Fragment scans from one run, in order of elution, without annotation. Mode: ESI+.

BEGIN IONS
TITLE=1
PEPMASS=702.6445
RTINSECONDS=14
158.9630 26
196.8637 29
198.8616 24
206.8935 60
208.8905 41
216.9225 100
218.9185 28
226.9489 18
254.8225 66
256.8205 53
258.8191 24
264.8531 58
266.8484 27
322.8119 19
324.8088 20
380.7676 19
382.7653 28
392.7953 19
END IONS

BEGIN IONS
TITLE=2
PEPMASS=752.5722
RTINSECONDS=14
158.9639 31
196.8655 13
206.8935 25
208.8892 21
216.9219 100
218.9209 21
226.9530 53
254.8248 30
256.8196 43
258.8189 19
264.8547 17
266.8503 24
314.7789 12
382.7676 18
392.7970 17
410.8518 14
440.7242 14
442.7248 9
END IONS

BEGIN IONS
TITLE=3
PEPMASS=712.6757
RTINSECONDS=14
158.9628 16
196.8644 14
198.8619 17
206.8940 57
208.8906 31
216.9223 100
218.9195 34
226.9507 23
254.8246 27
256.8205 39
258.8163 12
264.8532 41
266.8501 34
274.8816 11
324.8098 12
382.7683 14
390.7982 16
392.7966 21
END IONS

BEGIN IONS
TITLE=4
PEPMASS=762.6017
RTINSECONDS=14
158.9632 22
206.8947 34
208.8908 24
216.9221 100
218.9202 28
226.9505 55
254.8240 18
256.8192 32
258.8174 22
264.8516 25
266.8499 39
372.7352 12
382.7689 22
384.7625 12
390.7988 15
392.7922 22
442.7182 14
450.7557 12
END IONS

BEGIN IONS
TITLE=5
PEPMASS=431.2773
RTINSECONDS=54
369.2029 13
431.2786 100
END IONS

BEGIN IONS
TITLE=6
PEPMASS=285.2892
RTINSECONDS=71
165.0095 4
183.1748 11
240.2323 100
241.2333 15
285.2918 4
END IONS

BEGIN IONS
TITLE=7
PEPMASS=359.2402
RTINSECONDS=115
152.0592 5
203.1766 5
341.0929 29
342.0994 4
359.2407 100
END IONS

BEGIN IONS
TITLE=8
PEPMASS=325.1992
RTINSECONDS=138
152.0622 79
153.0696 84
167.0862 8
168.0586 17
171.0790 10
195.0796 9
215.0245 50
223.0791 11
228.0942 32
229.0990 31
230.1026 6
233.0356 100
251.0475 85
325.1975 51
END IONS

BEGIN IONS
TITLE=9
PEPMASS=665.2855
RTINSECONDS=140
155.0689 5
321.2369 6
322.2363 5
325.1996 100
326.2017 17
337.1085 6
339.2173 14
343.2185 9
345.2341 4
363.0757 6
365.1363 6
365.2311 3
663.4583 6
END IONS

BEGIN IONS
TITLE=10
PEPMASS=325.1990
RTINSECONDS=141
152.0624 99
153.0683 96
154.0705 10
167.0836 16
168.0547 17
175.0112 8
179.0616 7
195.0830 8
215.0262 46
216.0316 8
223.0738 12
227.0851 7
228.0953 42
229.1008 35
233.0373 93
251.0463 100
252.0518 9
325.1977 68
END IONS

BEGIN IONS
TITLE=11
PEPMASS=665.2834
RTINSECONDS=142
155.0673 5
209.0788 5
322.2353 7
325.1995 100
326.2026 21
337.1070 5
339.2155 12
340.2196 4
341.1005 5
343.2242 6
355.0629 4
359.0311 4
363.0773 5
364.0821 4
365.1364 4
367.2461 6
397.2152 5
663.4736 4
END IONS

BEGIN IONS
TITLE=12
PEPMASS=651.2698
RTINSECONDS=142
155.0679 9
179.1039 3
193.1201 5
309.1321 5
321.2391 8
322.2469 3
323.1507 4
323.2594 4
325.1992 100
326.2015 19
335.1656 7
349.0589 7
351.1417 3
351.2164 4
353.1723 6
353.2307 5
355.1062 14
355.2114 3
END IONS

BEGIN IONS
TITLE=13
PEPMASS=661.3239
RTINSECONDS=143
205.0814 10
219.0934 8
321.2396 38
322.2442 9
325.2000 100
335.2192 15
337.1091 14
337.2322 5
339.2101 4
343.2250 5
359.2079 7
361.1944 12
363.0810 18
364.0816 6
365.2662 5
END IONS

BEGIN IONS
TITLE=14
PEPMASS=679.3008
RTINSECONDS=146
155.0658 4
265.2557 6
321.2410 5
322.2526 6
325.1983 100
326.1998 27
327.1991 6
337.1031 9
339.2158 14
340.2214 6
343.2224 6
349.0617 7
350.0674 5
351.2157 6
353.1891 6
353.2310 12
354.2346 6
377.0907 15
END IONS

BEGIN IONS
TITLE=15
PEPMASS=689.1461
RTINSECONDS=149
223.0910 6
323.2217 8
335.2216 9
347.1244 8
349.0615 69
349.2370 7
350.0673 8
363.0752 100
363.2843 15
364.0789 20
365.1385 40
365.2666 24
365.3018 10
366.1389 8
367.2443 9
371.1713 7
389.2220 6
END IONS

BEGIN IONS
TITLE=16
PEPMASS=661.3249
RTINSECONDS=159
223.0931 5
305.2124 5
321.2408 100
322.2430 21
323.1521 6
323.2552 11
341.1607 7
343.2140 5
363.0744 49
364.0786 10
365.1437 5
367.2464 9
END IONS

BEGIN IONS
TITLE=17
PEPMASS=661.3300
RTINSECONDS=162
195.0977 5
263.1959 3
319.2256 4
321.1255 4
321.2392 100
322.2403 16
323.1445 4
323.2556 5
325.2041 3
329.1578 4
335.2202 4
343.2221 14
344.2198 5
363.0747 53
364.0773 10
365.1489 4
367.2464 8
END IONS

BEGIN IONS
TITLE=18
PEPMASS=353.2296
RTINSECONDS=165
152.0609 43
165.0701 55
166.0779 100
167.0831 29
229.0426 14
235.1299 11
241.1036 10
242.1115 13
243.0570 17
247.0499 40
261.0689 26
265.0624 32
293.1381 10
298.3488 13
353.2262 16
END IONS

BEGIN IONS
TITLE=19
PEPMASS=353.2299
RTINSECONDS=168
152.0609 62
153.0646 19
165.0700 95
166.0773 100
191.1790 25
196.0904 16
229.0450 21
241.0999 31
242.1077 49
243.0559 35
247.0531 76
261.0674 32
265.0620 65
291.1470 18
333.1557 22
337.2023 23
351.1750 17
353.2316 32
END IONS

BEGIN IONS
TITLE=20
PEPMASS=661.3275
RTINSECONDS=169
321.2404 100
322.2448 21
323.2477 3
363.0763 46
364.0791 10
367.2451 5
END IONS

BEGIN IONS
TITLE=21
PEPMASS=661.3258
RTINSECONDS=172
319.1778 2
319.2278 7
320.2227 4
321.1681 3
321.2415 100
322.2419 21
323.1483 6
323.2182 5
323.2534 14
324.2602 4
325.1588 2
325.1979 5
341.0918 3
363.0762 67
364.0786 17
END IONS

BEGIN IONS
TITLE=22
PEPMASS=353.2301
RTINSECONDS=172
147.1186 18
152.0612 84
165.0703 100
166.0774 85
167.0855 35
179.0881 37
181.1009 29
185.0994 23
229.0389 27
242.1079 46
243.0582 39
247.0509 61
257.1364 24
261.0681 93
265.0640 30
279.0808 39
283.1576 17
298.3542 25
END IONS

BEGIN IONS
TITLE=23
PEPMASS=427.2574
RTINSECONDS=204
147.0183 100
148.0209 4
149.1325 4
165.0270 6
181.0823 4
209.0784 7
221.1120 4
265.1429 4
303.2295 4
324.3275 31
325.3351 11
337.2059 4
369.1276 21
425.2079 8
425.2867 4
427.2561 7
END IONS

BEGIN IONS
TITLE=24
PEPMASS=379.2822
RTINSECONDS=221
159.1174 6
163.1141 5
265.1788 8
267.1571 5
337.2356 17
377.2682 11
377.3033 5
379.2822 100
END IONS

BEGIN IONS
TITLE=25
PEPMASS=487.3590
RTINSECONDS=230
265.1451 2
293.1720 3
311.1930 3
485.3466 20
487.3599 100
END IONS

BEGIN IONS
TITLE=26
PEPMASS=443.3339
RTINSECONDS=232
149.1312 3
163.1491 6
171.0952 4
223.0916 3
237.1067 3
239.0865 3
383.1423 6
401.2455 7
441.2007 4
441.3156 32
443.3343 100
END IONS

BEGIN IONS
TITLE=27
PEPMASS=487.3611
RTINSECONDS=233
145.1035 3
247.1269 4
485.1164 4
485.2740 4
485.3440 42
487.3597 100
END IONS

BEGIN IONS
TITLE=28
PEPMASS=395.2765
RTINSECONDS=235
149.1320 6
179.1071 8
181.0856 5
183.0949 7
197.1154 7
209.0775 14
225.1487 7
267.1246 5
303.1851 6
309.2284 8
319.2371 9
349.2182 7
379.3058 5
393.2253 10
393.2604 11
393.3030 19
395.2771 100
END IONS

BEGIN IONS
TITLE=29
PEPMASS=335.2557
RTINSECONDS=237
256.2630 100
257.2659 22
258.2686 2
335.2559 38
END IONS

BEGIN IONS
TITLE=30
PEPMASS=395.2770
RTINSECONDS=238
149.1302 2
171.1008 2
183.0998 4
184.1016 2
195.1025 2
197.1127 6
209.0765 5
211.1302 3
223.0977 2
225.1467 5
226.2167 2
249.1084 2
283.2112 2
319.2342 7
320.2320 2
393.1905 2
393.3035 5
395.2784 100
END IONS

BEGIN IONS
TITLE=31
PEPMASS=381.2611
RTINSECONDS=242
145.0168 2
163.0744 2
174.9889 2
183.0993 12
184.0762 2
184.9885 2
189.0090 3
195.0981 2
209.0785 3
223.0890 2
293.1751 3
311.1320 2
311.1930 6
329.2013 3
333.1750 4
343.1942 2
379.2651 2
381.2613 100
END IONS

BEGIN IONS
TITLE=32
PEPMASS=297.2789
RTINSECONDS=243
147.1119 4
149.1317 20
150.1365 6
156.1358 4
161.1328 4
163.1463 14
165.1657 3
177.1617 9
181.1599 6
184.1673 3
191.1798 7
247.2411 16
256.2641 100
257.2631 18
265.2559 12
267.0022 5
283.0299 8
295.1125 5
END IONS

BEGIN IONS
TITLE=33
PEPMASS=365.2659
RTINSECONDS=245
149.0240 7
209.0796 15
237.1122 8
281.1797 30
287.1553 11
299.1889 49
308.1078 5
317.1996 100
318.2005 11
324.3306 9
327.2169 9
360.2603 6
363.2855 58
END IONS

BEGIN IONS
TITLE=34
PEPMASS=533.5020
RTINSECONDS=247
197.0749 4
256.2639 30
278.2458 100
279.2481 14
280.2465 3
281.1860 2
282.2787 6
292.2635 2
293.1771 2
311.1892 6
317.1910 3
329.1986 3
337.2545 3
355.2657 3
397.3153 4
398.3125 3
530.3785 3
531.3839 8
END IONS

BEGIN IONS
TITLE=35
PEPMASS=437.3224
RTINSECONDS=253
153.0500 4
193.0828 3
197.0793 6
209.0815 6
253.1080 4
253.1404 8
267.1273 3
267.1579 18
269.2463 8
299.1922 4
317.2010 11
318.2096 5
319.2061 7
323.2569 21
324.2620 5
435.2355 4
435.3127 12
437.3247 100
END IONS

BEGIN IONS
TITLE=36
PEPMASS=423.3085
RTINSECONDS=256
149.1316 4
209.0814 4
209.1146 6
211.1322 7
225.1444 5
239.1584 5
253.1744 7
281.1754 5
291.2067 7
292.2092 5
317.1982 9
319.2057 5
329.2000 6
355.2126 4
359.2223 6
421.1761 5
421.2966 9
423.3092 100
END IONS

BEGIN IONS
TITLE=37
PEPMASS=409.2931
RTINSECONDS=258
197.1136 3
211.1296 5
212.1304 1
223.2041 1
225.1446 4
239.1609 3
240.1675 1
251.0892 1
253.1771 3
281.1802 4
282.1795 1
299.1902 5
300.1940 2
317.2003 13
318.2040 2
407.2323 1
407.2793 1
409.2929 100
END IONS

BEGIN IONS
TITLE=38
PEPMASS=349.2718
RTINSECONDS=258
265.2043 3
270.2791 100
271.2831 20
272.2881 4
283.2097 3
305.2663 2
319.2339 15
320.2353 3
321.2341 2
349.2722 42
END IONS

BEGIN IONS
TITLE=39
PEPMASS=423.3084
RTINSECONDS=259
149.1337 3
181.0814 4
195.1006 2
209.0762 3
209.1171 3
211.1310 9
225.1507 6
239.1621 3
253.1815 5
270.2513 3
299.1917 4
309.2794 6
317.1996 7
319.1969 4
329.1997 4
333.1754 3
421.2952 7
423.3085 100
END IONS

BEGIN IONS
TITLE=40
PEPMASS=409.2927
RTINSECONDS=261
163.0715 1
197.1149 6
209.0753 1
211.1313 7
223.0927 1
223.2059 3
225.1470 5
226.1497 1
239.1620 6
253.1788 3
281.1780 3
299.1905 8
317.2015 11
318.2036 3
351.1862 1
407.2741 1
407.3180 1
409.2930 100
END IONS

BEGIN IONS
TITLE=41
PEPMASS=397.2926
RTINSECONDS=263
151.1110 1
163.1486 1
181.0873 1
193.0835 1
197.1158 1
209.0779 1
299.2128 1
326.2146 1
357.2735 1
359.2180 1
395.1759 1
395.2759 23
397.2929 100
END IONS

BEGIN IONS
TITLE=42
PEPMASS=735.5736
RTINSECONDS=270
363.2865 23
364.2904 6
395.2770 100
396.2805 23
397.2841 4
409.2944 3
END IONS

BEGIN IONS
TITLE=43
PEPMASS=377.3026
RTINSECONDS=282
151.1131 2
161.0965 2
292.2127 2
296.3036 2
331.2054 3
377.3026 100
END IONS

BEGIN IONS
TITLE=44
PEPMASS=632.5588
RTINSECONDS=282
270.2801 5
292.2603 8
295.1165 4
295.1937 4
313.2134 4
331.2159 13
354.2810 4
355.2687 9
363.2848 13
364.2878 6
365.3027 100
366.3070 21
427.2811 5
455.3117 4
469.3288 11
581.4564 5
629.4431 14
630.4477 11
END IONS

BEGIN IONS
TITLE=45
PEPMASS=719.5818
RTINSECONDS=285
365.3028 23
366.3077 4
377.3029 100
378.3043 33
379.3049 5
409.2931 4
END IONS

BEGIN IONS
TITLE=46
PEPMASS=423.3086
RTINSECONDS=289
149.1323 8
155.0703 7
181.0843 7
193.0848 4
211.1303 4
223.2026 4
225.1462 4
239.0863 4
247.2460 5
265.2484 8
301.2020 4
321.2056 4
331.2273 4
351.1797 4
421.1823 4
421.2908 10
421.3359 5
423.3089 100
END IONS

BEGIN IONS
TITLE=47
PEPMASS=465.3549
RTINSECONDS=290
197.0769 6
207.0980 5
251.1262 12
265.1045 5
267.1612 9
281.1607 7
309.2047 20
323.2601 19
349.2394 14
392.2464 5
463.3044 46
463.4031 7
465.3533 100
END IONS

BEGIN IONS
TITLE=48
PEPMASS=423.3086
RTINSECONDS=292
153.1255 4
179.0658 4
195.1031 3
206.1639 2
209.0811 3
223.2045 5
225.1458 3
237.1139 5
237.2212 6
238.2306 3
247.2406 5
265.2534 5
293.1351 4
359.2198 3
421.2201 2
421.2900 7
423.3092 100
END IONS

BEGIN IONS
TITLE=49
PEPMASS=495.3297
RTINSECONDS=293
155.0692 5
193.0828 8
197.0784 8
209.0753 4
253.1049 5
261.1451 5
269.1368 42
270.1428 11
307.1863 5
322.2422 5
339.2164 5
363.2516 31
364.2552 8
492.3737 10
493.2381 8
493.2654 7
493.3519 21
495.3303 100
END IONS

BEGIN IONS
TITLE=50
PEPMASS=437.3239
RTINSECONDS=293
181.0834 6
195.1002 6
197.0775 5
209.0833 12
209.1174 5
223.0973 5
225.0737 7
226.0813 7
237.2208 18
327.2290 7
345.2281 5
353.1993 5
435.2306 14
435.3086 32
437.3215 100
END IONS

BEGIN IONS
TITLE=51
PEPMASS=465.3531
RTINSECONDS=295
147.0183 2
183.0992 3
193.0856 3
209.0738 3
223.0626 2
237.1125 2
251.1286 2
267.1555 3
269.2469 5
277.1426 2
309.2061 12
310.2108 2
321.2404 3
332.2934 2
335.2224 3
345.2343 2
463.3378 7
465.3554 100
END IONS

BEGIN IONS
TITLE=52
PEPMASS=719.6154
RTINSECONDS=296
363.2882 7
364.2918 2
365.3033 30
366.3068 6
377.3032 100
378.3060 20
379.3082 3
423.3078 3
437.3217 4
END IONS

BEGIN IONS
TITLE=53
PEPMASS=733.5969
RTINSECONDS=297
223.2053 3
312.3294 3
363.2883 5
365.3030 70
366.3060 14
377.3029 100
378.3063 24
379.2853 5
379.3080 5
391.2820 27
392.2876 5
392.3062 5
393.2974 7
423.3067 14
424.3116 2
END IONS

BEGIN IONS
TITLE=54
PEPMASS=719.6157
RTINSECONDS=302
363.2863 2
365.3032 100
366.3064 18
377.3029 39
378.3050 10
379.2820 14
380.2851 3
END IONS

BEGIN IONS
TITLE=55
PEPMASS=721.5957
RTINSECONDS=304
209.0780 3
211.2037 3
337.2721 9
363.2864 32
364.2900 10
365.3029 100
366.3055 24
379.2819 21
379.3149 8
380.2844 4
381.2974 3
391.2860 4
405.2972 34
406.3251 12
407.3156 8
423.3093 13
424.3116 3
437.3264 6
END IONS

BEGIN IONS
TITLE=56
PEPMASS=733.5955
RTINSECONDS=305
363.2881 3
365.3017 5
377.3026 5
378.3042 2
379.2820 100
380.2859 20
380.3177 6
381.2917 3
391.2831 4
423.3087 32
424.3118 4
END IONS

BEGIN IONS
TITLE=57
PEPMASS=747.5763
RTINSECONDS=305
363.2873 3
365.3038 3
379.2826 43
379.3165 18
380.2859 10
380.3204 5
381.2930 2
391.2822 100
392.2872 23
393.2896 6
405.3012 4
423.3061 2
437.3227 17
745.6310 2
END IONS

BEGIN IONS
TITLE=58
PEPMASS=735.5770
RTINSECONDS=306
379.2824 100
379.3159 57
380.2859 23
380.3207 14
381.2943 5
423.3081 10
END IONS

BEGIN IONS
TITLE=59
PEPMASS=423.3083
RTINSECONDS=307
149.1321 2
179.0663 2
193.0860 2
195.0992 3
209.0762 5
211.1286 2
237.1118 3
265.1049 2
282.2768 2
295.1519 2
335.1819 2
360.2985 2
361.2988 2
363.1758 2
365.1954 2
421.1940 2
421.3234 2
423.3088 100
END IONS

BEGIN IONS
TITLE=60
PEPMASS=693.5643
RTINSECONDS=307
209.0785 11
312.3260 13
334.3130 12
337.1566 10
337.2705 50
338.2789 12
341.1552 10
355.2648 41
356.2644 9
359.2958 18
360.2991 22
373.2708 9
379.2833 100
379.3166 67
380.2857 25
380.3199 29
381.2991 10
423.3065 8
END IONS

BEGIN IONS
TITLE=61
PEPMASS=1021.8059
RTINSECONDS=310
245.1496 4
355.2635 96
356.2705 19
357.2684 5
373.2743 19
374.2778 4
379.2846 7
413.2660 21
523.3669 5
625.4432 14
626.4494 6
639.4582 100
640.4633 51
641.4667 15
665.5474 13
666.5484 5
669.5040 17
670.5081 7
END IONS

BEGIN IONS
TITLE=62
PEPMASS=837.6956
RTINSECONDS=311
405.2947 4
406.3274 8
423.3081 83
424.3116 19
437.3250 100
438.3273 26
439.3324 4
451.3407 36
452.3416 24
453.3445 5
477.3172 25
478.3203 20
478.3835 5
479.3686 24
480.3745 6
481.3582 10
523.3624 12
524.3643 4
END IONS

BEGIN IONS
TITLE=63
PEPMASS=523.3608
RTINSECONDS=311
155.0685 7
195.1008 5
207.0977 3
209.0763 2
235.1266 2
269.1360 68
270.1416 4
325.2009 3
349.2308 6
353.2292 4
363.2492 3
379.2215 2
391.2817 16
392.2874 4
488.3400 2
520.3707 4
521.3782 8
523.3601 100
END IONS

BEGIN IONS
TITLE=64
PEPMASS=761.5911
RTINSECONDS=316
379.2829 42
380.2852 10
405.2984 100
406.3039 23
407.3127 13
408.3167 3
437.3247 3
END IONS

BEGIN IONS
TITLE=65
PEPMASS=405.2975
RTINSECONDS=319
149.1311 17
255.1208 12
282.2868 43
283.2814 13
326.3432 89
327.3412 20
403.2161 14
403.2957 12
405.2989 100
END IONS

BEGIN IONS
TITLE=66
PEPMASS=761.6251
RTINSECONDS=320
377.3027 7
379.3189 100
380.3220 21
381.3239 3
393.2966 5
405.2977 50
406.3255 20
407.3256 5
437.3238 18
438.3275 2
451.3406 3
END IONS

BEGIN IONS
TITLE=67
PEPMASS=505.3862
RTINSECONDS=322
225.1440 2
321.2402 48
322.2440 12
323.2545 2
502.3745 1
503.3768 2
505.3866 100
END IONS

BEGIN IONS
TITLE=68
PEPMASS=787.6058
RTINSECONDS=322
247.2430 4
265.2535 7
283.2626 4
339.3250 13
340.3276 3
377.3040 5
379.3157 2
393.2989 4
405.2974 66
406.3292 100
407.3313 24
408.3326 3
419.3141 14
429.3323 11
430.3377 5
432.3444 11
433.3434 5
437.3234 25
END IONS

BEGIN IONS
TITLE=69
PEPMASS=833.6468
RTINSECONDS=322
405.2982 4
406.3292 36
407.3323 8
420.3451 3
437.3245 61
438.3267 15
439.3303 3
451.3390 100
452.3430 26
453.3438 4
463.3405 4
465.3556 30
466.3580 7
477.3237 3
477.3526 3
478.3780 3
479.3321 8
481.3466 4
END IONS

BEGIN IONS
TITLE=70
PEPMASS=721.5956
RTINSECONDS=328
197.0796 4
209.0787 7
211.2075 8
309.1337 6
312.3280 5
323.1445 3
325.1280 4
326.3413 15
351.2870 30
352.2882 5
355.2668 6
391.2810 17
392.2872 7
393.2992 100
394.3008 27
395.3112 6
451.3386 3
719.4494 3
END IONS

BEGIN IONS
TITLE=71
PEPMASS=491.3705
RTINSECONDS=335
177.0890 2
193.0807 3
193.1191 2
197.0769 2
209.0769 2
225.1100 2
250.1422 10
253.1501 2
263.1621 2
267.1579 2
269.2546 2
283.2664 2
321.2375 8
322.2419 2
379.2847 3
488.3631 2
489.3491 6
491.3710 100
END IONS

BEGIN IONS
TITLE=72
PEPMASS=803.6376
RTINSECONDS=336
407.3134 51
408.3172 12
409.3183 2
419.3137 100
420.3183 26
421.3219 5
END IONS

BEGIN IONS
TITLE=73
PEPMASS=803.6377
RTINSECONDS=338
407.3140 52
408.3181 14
419.3135 100
420.3210 28
421.3262 5
421.3432 5
451.3381 3
END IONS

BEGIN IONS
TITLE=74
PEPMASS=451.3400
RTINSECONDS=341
155.1067 1
183.0997 3
184.1026 1
209.0795 1
223.0973 1
225.1455 1
239.1632 2
277.2102 1
281.1355 1
409.3022 1
413.2695 3
448.3397 1
448.3814 1
449.2123 1
449.2930 1
449.3174 1
449.3751 1
451.3405 100
END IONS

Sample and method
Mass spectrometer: maXis
Preparation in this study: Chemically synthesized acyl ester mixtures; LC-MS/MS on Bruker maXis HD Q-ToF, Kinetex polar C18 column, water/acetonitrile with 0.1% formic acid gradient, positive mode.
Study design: Synthetic mixtures of acyl esters were made by esterification with fatty acids of different chain lengths and analysed by LC-MS/MS to create reference MS/MS spectra. These spectra support reverse metabolomics searches of public data. No biological comparison is designed.
Material: synthetic acyl ester mixture with fatty acid C15:0
Method: LC-MS/MS, maXis Q-ToF, positive mode
Run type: standard
Title: Synthetic mixtures of acyl esters
Repository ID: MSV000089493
